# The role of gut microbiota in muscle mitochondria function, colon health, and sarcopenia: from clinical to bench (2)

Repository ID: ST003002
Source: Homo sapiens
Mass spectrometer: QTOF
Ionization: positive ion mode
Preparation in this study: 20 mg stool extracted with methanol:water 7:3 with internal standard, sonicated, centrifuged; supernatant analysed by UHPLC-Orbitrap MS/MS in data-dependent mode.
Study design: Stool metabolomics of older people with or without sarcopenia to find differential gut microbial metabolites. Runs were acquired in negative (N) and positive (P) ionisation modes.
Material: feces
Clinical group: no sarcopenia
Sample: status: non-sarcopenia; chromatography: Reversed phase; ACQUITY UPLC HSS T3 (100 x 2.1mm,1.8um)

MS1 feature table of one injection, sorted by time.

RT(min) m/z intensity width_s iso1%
2.56 228.1 1.0e3 2 -
2.56 116.1 9.7e2 3 -
2.56 277.2 4.3e2 3 -
2.56 455.2 3.2e2 2 -
2.56 428.2 9.2e2 7 -
2.56 190.0 6.6e2 4 -
2.56 265.2 5.8e2 4 -
2.56 204.1 5.5e2 5 -
2.56 141.0 5.1e2 15 -
2.56 460.2 5.1e2 4 -
2.56 97.1 3.4e2 4 -
2.56 71.0 3.3e2 3 -
2.57 84.1 1.9e3 6 -
2.57 203.6 1.5e3 5 -
2.57 180.6 7.5e2 5 -
2.57 263.1 6.1e2 3 -
2.57 270.2 3.1e2 4 -
2.58 253.1 5.8e2 8 -
2.58 153.6 5.6e2 5 -
2.59 91.1 9.6e2 8 -
2.59 326.0 6.7e2 3 -
2.59 70.1 6.5e2 10 -
2.60 245.1 1.4e3 4 -
2.60 385.1 6.7e2 5 -
2.60 435.2 5.8e2 2 -
2.60 238.1 4.7e2 2 -
2.60 241.1 4.0e2 7 -
2.61 202.1 4.8e2 2 -
2.61 127.1 4.6e2 2 -
2.61 181.1 3.4e2 7 -
2.61 316.2 3.2e2 2 -
2.61 314.2 9.7e2 3 -
2.61 245.2 8.9e2 3 -
2.61 114.1 7.3e2 5 -
2.61 297.2 5.9e2 2 -
2.61 263.1 4.8e2 8 -
2.61 125.0 4.4e2 4 -
2.61 71.0 2.6e2 4 -
2.62 137.0 3.9e2 6 -
2.62 245.2 3.6e2 3 -
